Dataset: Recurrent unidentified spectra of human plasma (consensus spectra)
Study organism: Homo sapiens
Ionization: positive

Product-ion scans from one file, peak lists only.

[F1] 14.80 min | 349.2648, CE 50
55.054  10
82.065  6
83.085  13
100.076  5
100.112  100
101.115  5
110.060  4
111.044  10
117.138  5
128.070  6
141.115  13
182.154  33
199.180  8
209.165  19
210.149  14
213.178  5
227.175  6
343.307  10

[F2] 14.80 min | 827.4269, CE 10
827.427  56
827.677  100

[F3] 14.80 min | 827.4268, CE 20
175.119  1
246.156  1
811.428  3
811.678  6
811.929  4
812.179  3
812.430  1
823.175  3
823.423  2
823.674  4
823.923  2
827.427  100

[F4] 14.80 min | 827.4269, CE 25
86.097  2
101.071  2
175.119  5
215.139  3
246.156  5
332.664  3
645.849  2
811.428  14
811.678  23
811.929  20
812.179  10
812.429  4
822.926  4
823.174  7
823.423  10
823.674  7
823.922  5
827.427  100

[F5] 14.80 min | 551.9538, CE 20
84.045  14
86.097  16
101.071  20
197.128  66
215.139  19
225.123  20
353.182  28
397.192  18
490.217  16
546.116  16
546.282  27
546.449  24
546.616  14
548.952  57
549.119  100
549.286  92
549.453  64
549.620  33

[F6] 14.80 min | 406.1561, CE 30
406.156  100

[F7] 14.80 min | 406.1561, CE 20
406.156  100

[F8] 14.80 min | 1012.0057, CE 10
178.225  1
475.321  1
1012.005  100

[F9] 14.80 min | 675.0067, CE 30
70.062  5
84.078  15
86.094  25
102.052  12
129.100  100
130.103  5
213.085  6
216.132  7
226.117  22
240.132  5
244.127  15
260.195  7
347.227  4
475.323  4
631.308  7
631.642  7
675.006  16

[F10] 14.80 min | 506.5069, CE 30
56.048  23
60.042  27
61.009  10
84.079  22
86.095  50
102.053  61
104.051  81
129.101  100
130.048  24
201.086  13
215.138  20
226.117  20
240.133  13
244.128  12
406.895  12
433.261  12
488.777  15
497.783  13

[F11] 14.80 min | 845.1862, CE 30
86.095  50
110.070  23
173.091  43
201.086  87
242.149  21
246.155  51
314.171  18
332.663  26
681.367  20
829.187  54
829.437  100
829.688  82
829.938  48
830.188  23
840.932  18
841.182  20
841.432  17
845.187  96

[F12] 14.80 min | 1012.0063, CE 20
129.100  13
226.117  4
244.127  7
260.195  5
347.227  7
355.159  4
373.170  5
475.322  14
476.325  2
585.250  8
590.349  2
825.925  1
889.970  5
890.472  4
890.974  1
946.458  1
946.959  1
1012.005  100

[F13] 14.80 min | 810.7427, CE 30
70.064  22
84.080  17
86.095  100
110.070  24
120.080  14
129.101  19
156.076  14
199.180  62
227.174  20
246.098  20
252.108  16
256.144  13
284.138  18
333.130  14
394.146  16
412.197  13
450.282  14
478.277  20

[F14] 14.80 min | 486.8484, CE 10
86.096  8
199.180  8
200.184  1
227.175  6
478.247  2
478.447  2
486.849  100

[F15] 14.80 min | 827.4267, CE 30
86.097  49
110.072  19
173.092  43
175.119  100
201.087  84
242.150  19
297.145  21
314.171  16
681.368  21
681.869  15
695.012  14
695.346  14
811.427  36
811.678  59
811.928  56
812.178  30
823.423  14
827.427  67

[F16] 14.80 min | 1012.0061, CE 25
84.076  10
129.098  100
130.101  5
216.130  6
226.115  28
244.126  31
260.193  13
337.147  5
347.226  16
355.158  14
373.168  12
475.321  20
585.249  13
590.349  5
889.970  6
890.472  5
946.958  5
1012.006  38

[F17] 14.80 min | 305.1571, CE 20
305.157  100
305.246  1

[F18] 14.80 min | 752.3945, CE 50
70.065  29
84.044  13
84.081  21
86.096  17
91.054  7
96.044  5
119.049  5
126.055  13
129.102  61
136.076  100
137.079  8
138.055  15
144.065  12
199.108  5
226.155  7
227.103  8
255.145  8
299.139  17

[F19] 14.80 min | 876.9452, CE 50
70.066  61
84.045  23
84.081  30
86.097  35
101.071  14
102.055  14
110.072  100
129.103  25
166.061  28
167.082  12
178.134  21
183.150  21
223.156  14
234.124  24
251.150  52
267.109  15
362.182  12
380.193  21

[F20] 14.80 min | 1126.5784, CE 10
1126.580  54
1126.912  100

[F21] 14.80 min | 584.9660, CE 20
56.050  5
84.045  7
102.055  41
104.053  26
133.032  12
150.059  100
151.062  5
187.072  14
251.150  11
259.093  4
261.090  43
262.094  5
279.101  21
316.114  7
380.193  4
539.798  7
540.299  4

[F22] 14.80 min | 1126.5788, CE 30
86.097  16
87.080  14
100.087  8
173.092  8
175.119  10
201.087  25
230.138  7
242.150  9
246.156  100
361.183  14
563.286  9
727.391  10
727.893  8
1105.246  13
1105.580  22
1105.914  18
1106.248  9
1126.580  8

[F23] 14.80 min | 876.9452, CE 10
251.150  1
675.301  1
876.945  100

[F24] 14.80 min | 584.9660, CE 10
102.055  5
104.053  12
150.059  90
151.062  4
261.090  14
279.101  34
280.104  4
465.165  7
496.282  7
535.282  16
535.617  15
535.951  6
539.798  17
540.299  10
578.963  10
579.296  8
579.630  5
584.966  100

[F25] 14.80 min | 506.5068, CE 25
56.050  19
60.045  24
61.011  9
70.065  10
84.045  12
84.081  10
86.097  51
102.055  72
104.053  100
129.102  55
130.050  38
132.102  14
173.092  8
201.087  14
215.139  9
226.119  16
243.134  11
244.129  10

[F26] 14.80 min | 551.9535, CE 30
70.065  12
84.045  16
84.081  14
86.097  100
101.071  11
102.055  49
129.102  29
131.118  18
155.082  26
173.092  86
175.119  20
197.128  10
201.087  48
215.139  13
225.124  10
242.150  14
527.768  16
528.269  9

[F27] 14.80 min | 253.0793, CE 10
253.079  100

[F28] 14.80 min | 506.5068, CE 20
56.050  15
60.045  18
61.011  6
70.065  6
84.044  10
86.097  53
102.055  74
104.053  100
129.102  20
130.050  51
132.102  15
201.087  11
226.119  7
243.134  8
244.129  8
394.167  12
497.782  20
498.283  9

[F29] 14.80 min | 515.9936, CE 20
60.044  1
86.095  5
102.053  1
129.102  1
130.049  1
132.100  1
312.103  1
415.163  1
475.236  1
511.491  7
511.740  9
511.991  5
512.242  2
512.490  2
515.993  100

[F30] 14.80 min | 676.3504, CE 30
84.081  11
86.097  66
102.055  30
129.102  23
155.082  22
173.092  100
201.087  99
242.150  14
246.156  12
332.664  12
397.190  11
563.286  12
595.285  18
595.786  11
606.802  12
638.801  17
639.302  10
663.344  10
